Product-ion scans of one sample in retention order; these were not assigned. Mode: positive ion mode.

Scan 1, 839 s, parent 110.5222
77.999   12%, 87.005   100%, 88.005   18%, 96.010   17%, 97.010   16%

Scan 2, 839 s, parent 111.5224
88.005   100%, 89.003   36%, 96.953   6%, 97.010   77%, 98.008   26%
100.012   5%

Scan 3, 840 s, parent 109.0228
77.002   8%, 78.000   4%, 86.007   100%, 87.005   53%, 95.012   15%
96.010   10%, 98.014   8%, 109.023   14%

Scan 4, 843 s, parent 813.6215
60.082   8%, 86.097   37%, 125.000   24%, 184.074   100%, 185.077   5%

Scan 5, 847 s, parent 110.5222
77.999   9%, 87.005   100%, 88.005   15%, 96.010   16%, 97.010   14%

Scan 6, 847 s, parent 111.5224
88.005   100%, 89.002   30%, 97.010   53%, 98.008   16%, 106.015   9%

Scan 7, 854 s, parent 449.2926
404.257   7%, 431.353   6%, 434.269   100%, 449.293   21%

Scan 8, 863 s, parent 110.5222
77.999   8%, 87.005   100%, 88.005   20%, 96.010   16%, 97.010   12%

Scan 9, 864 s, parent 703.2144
60.082   7%, 86.097   35%, 125.000   22%, 184.074   100%

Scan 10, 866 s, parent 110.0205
78.000   10%, 87.005   100%, 96.010   15%, 110.020   8%

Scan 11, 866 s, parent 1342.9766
57.071   5%, 71.074   5%, 86.097   18%, 91.055   4%, 95.086   4%
146.982   29%, 621.485   15%, 804.551   100%

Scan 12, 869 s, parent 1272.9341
57.071   4%, 86.097   18%, 146.982   25%, 621.485   12%, 780.552   5%
804.551   100%

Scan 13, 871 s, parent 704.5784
60.082   7%, 73.048   4%, 86.097   32%, 87.100   4%, 91.058   10%
125.000   23%, 184.074   100%, 185.077   14%, 704.578   60%

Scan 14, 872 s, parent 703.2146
60.082   7%, 86.097   34%, 91.058   4%, 125.000   22%, 184.074   100%

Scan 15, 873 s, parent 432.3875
121.065   3%, 122.068   2%, 136.089   4%, 137.094   4%, 138.100   3%
164.083   14%, 165.091   43%, 166.095   41%, 167.097   15%, 206.126   3%
432.387   100%

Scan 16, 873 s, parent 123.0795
57.346   49%, 68.810   71%, 80.958   56%, 82.053   100%, 98.617   63%

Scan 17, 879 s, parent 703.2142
60.082   7%, 86.097   32%, 125.000   22%, 184.073   100%

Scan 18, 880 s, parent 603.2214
67.084   2%, 225.103   1%, 253.096   2%, 291.110   16%, 295.108   1%
309.120   4%, 317.090   3%, 332.137   4%, 335.100   15%, 353.111   1%
376.126   2%, 559.228   4%, 603.221   100%

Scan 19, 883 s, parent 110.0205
77.999   11%, 87.005   100%, 96.010   11%, 110.020   8%

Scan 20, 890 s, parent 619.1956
67.074   5%, 96.945   1%, 264.268   1%, 307.085   7%, 333.064   2%
335.079   2%, 339.250   9%, 351.074   27%, 575.206   13%, 600.469   1%
619.196   100%

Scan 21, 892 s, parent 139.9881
57.936   29%, 74.097   17%, 98.962   6%, 116.972   100%, 139.988   33%

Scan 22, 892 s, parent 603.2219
96.954   1%, 225.102   1%, 253.097   2%, 291.110   16%, 309.122   4%
317.090   3%, 332.136   3%, 335.100   15%, 353.110   2%, 376.127   2%
559.235   4%, 603.221   100%

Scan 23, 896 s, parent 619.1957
307.085   6%, 339.250   2%, 351.075   27%, 542.831   2%, 575.206   12%
619.196   100%

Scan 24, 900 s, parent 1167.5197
209.107   6%, 237.102   5%, 238.110   5%, 269.129   8%, 297.124   82%
299.139   14%, 583.256   100%, 1167.518   19%

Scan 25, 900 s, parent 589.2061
67.082   4%, 263.079   2%, 278.103   5%, 305.090   38%, 306.097   41%
324.108   4%, 347.123   8%, 589.206   100%

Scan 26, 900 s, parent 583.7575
209.107   11%, 210.115   6%, 211.087   5%, 225.102   6%, 227.118   6%
237.102   6%, 238.110   6%, 253.133   5%, 269.129   9%, 271.110   4%
285.123   4%, 286.131   8%, 297.123   100%, 298.127   14%, 299.139   44%

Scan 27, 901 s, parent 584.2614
209.107   2%, 210.091   2%, 210.113   3%, 211.086   6%, 211.118   2%
212.130   2%, 213.102   2%, 224.109   2%, 225.102   4%, 226.109   2%
227.118   7%, 237.102   2%, 238.108   3%, 239.117   4%, 240.125   3%
269.104   2%, 269.129   2%, 270.133   2%, 271.108   4%, 271.144   4%
284.115   1%, 285.123   2%, 286.131   11%, 297.123   20%, 298.127   20%
299.139   37%, 300.143   4%, 584.260   100%

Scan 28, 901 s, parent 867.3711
184.074   6%, 209.107   6%, 238.110   5%, 269.128   4%, 283.108   5%
295.108   5%, 297.123   64%, 299.139   24%, 569.240   6%, 583.255   100%
584.262   7%, 867.371   23%

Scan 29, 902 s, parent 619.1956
307.086   8%, 335.079   3%, 339.250   7%, 340.254   10%, 351.074   28%
575.205   12%, 619.196   100%

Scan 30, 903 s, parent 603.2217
82.066   1%, 96.946   2%, 195.119   1%, 253.097   2%, 275.077   1%
291.110   16%, 309.121   5%, 317.090   4%, 332.137   2%, 335.100   16%
353.112   2%, 360.133   1%, 370.115   1%, 376.128   2%, 559.229   4%
603.221   100%

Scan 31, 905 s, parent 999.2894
73.048   28%, 91.058   100%, 114.074   25%, 167.056   19%, 223.063   6%
225.043   23%, 226.043   6%, 266.999   5%, 268.978   12%, 283.030   10%
285.010   32%, 286.010   11%, 299.062   28%, 300.062   10%, 355.070   13%
356.070   7%, 359.028   16%, 360.029   9%, 371.101   24%, 372.102   17%
429.089   7%, 430.090   5%, 445.120   12%, 446.120   10%, 503.108   6%
504.109   6%, 964.253   12%, 999.291   34%

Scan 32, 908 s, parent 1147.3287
73.048   26%, 91.058   100%, 114.074   25%, 149.045   6%, 167.056   23%
225.043   23%, 266.998   6%, 268.979   12%, 283.031   11%, 285.010   33%
286.010   10%, 299.062   30%, 300.062   7%, 303.021   5%, 342.996   4%
355.070   14%, 356.071   8%, 359.028   18%, 360.029   9%, 371.101   22%
372.103   11%, 429.088   10%, 430.089   7%, 445.120   16%, 446.120   11%
503.108   5%, 1112.293   9%, 1147.328   24%

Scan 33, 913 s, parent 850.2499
73.048   31%, 86.097   25%, 91.058   100%, 114.074   27%, 125.000   11%
146.982   13%, 167.055   22%, 184.073   42%, 223.064   12%, 225.043   31%
227.022   5%, 266.999   10%, 268.978   13%, 283.031   11%, 285.009   45%
297.082   5%, 299.062   42%, 355.070   31%, 359.028   23%, 371.101   38%
373.079   5%, 429.087   5%, 445.120   28%, 503.108   6%, 519.139   6%
577.128   5%, 815.213   17%, 850.252   38%

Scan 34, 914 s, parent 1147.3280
73.048   26%, 91.058   100%, 114.074   25%, 149.045   5%, 167.056   22%
223.064   5%, 225.043   22%, 266.999   7%, 268.978   13%, 283.030   12%
285.010   35%, 286.010   10%, 299.062   30%, 300.063   9%, 342.997   5%
355.070   17%, 356.071   6%, 359.028   18%, 360.029   6%, 371.101   25%
372.101   12%, 429.089   11%, 430.090   6%, 445.120   16%, 446.121   11%
503.106   6%, 1112.293   10%, 1147.329   27%

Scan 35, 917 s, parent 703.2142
60.082   7%, 86.097   33%, 91.058   12%, 125.000   20%, 184.074   100%
372.101   5%

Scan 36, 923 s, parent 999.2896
73.048   27%, 91.058   100%, 114.074   26%, 167.056   20%, 223.064   7%
225.043   22%, 226.043   7%, 266.999   6%, 268.978   11%, 283.030   9%
285.010   34%, 286.010   10%, 299.062   29%, 300.062   11%, 355.070   13%
356.071   7%, 359.028   17%, 360.029   9%, 371.101   28%, 372.102   17%
429.087   7%, 430.089   6%, 445.120   15%, 446.120   13%, 503.108   8%
504.108   7%, 964.253   12%, 999.291   38%

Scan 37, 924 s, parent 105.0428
60.082   7%, 61.085   7%, 64.017   100%, 105.045   13%

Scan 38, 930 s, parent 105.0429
60.081   8%, 61.085   8%, 64.017   100%, 72.900   6%, 105.045   10%

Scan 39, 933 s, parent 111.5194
78.999   6%, 88.005   100%, 89.003   31%, 97.010   76%, 98.008   34%
100.011   13%, 106.015   7%

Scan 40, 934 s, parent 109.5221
77.999   10%, 86.007   7%, 87.005   100%, 96.010   14%

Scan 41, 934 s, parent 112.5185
89.003   100%, 90.001   15%, 98.008   73%, 99.007   10%, 107.013   9%

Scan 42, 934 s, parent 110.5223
87.005   79%, 88.005   100%, 96.010   14%, 97.010   72%, 99.014   5%
106.015   6%

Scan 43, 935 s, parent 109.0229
65.993   6%, 71.941   17%, 74.998   29%, 77.002   7%, 84.004   7%
86.007   100%, 87.005   36%, 89.009   8%, 95.012   13%, 98.014   77%

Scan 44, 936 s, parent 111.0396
69.995   4%, 87.005   13%, 88.005   100%, 97.010   69%, 100.012   14%
106.015   4%

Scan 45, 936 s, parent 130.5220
51.941   7%, 67.936   24%, 68.943   5%, 76.002   6%, 85.008   100%
85.946   5%, 94.013   17%, 97.008   8%, 97.016   26%, 108.023   69%
118.944   6%, 119.951   4%, 120.024   5%, 126.972   19%, 128.952   9%
128.964   4%

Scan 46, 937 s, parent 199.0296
55.935   16%, 74.097   6%, 78.998   14%, 88.969   5%, 97.008   22%
106.992   55%, 125.003   100%, 128.951   26%, 130.008   9%, 135.945   9%
146.961   18%, 148.019   11%, 153.956   7%, 158.003   55%, 158.961   12%
176.014   38%, 176.972   7%

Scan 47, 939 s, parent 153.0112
70.943   15%, 70.959   16%, 79.997   11%, 88.005   23%, 88.969   5%
89.003   100%, 97.010   20%, 98.008   73%, 100.015   28%, 101.012   17%
107.013   5%, 109.020   5%, 111.021   14%, 111.969   18%, 111.985   7%
112.018   75%, 115.964   8%, 117.960   22%, 118.968   5%, 129.979   10%
135.970   14%, 140.976   7%

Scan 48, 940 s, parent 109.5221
77.999   9%, 86.007   7%, 87.005   100%, 96.010   17%

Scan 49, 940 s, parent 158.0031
55.935   10%, 78.998   12%, 97.008   40%, 106.992   25%, 112.112   4%
120.024   6%, 125.003   100%, 128.951   5%, 130.008   6%, 146.961   5%
148.019   19%

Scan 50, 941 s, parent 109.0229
77.002   10%, 86.007   100%, 87.005   32%, 95.012   10%, 96.010   5%
98.014   6%, 109.023   5%

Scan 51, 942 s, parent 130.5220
67.936   17%, 68.902   5%, 68.944   4%, 71.930   11%, 72.938   5%
76.002   8%, 78.998   18%, 84.045   16%, 84.081   30%, 85.008   73%
89.940   12%, 94.013   20%, 97.008   100%, 97.016   22%, 107.951   10%
108.023   36%, 120.024   33%, 125.961   10%, 126.972   14%, 128.951   8%

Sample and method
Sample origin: Homo sapiens
Study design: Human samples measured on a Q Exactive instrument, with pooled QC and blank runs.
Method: Q Exactive
Data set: data grenoble-08-06-2020-blabla
MassIVE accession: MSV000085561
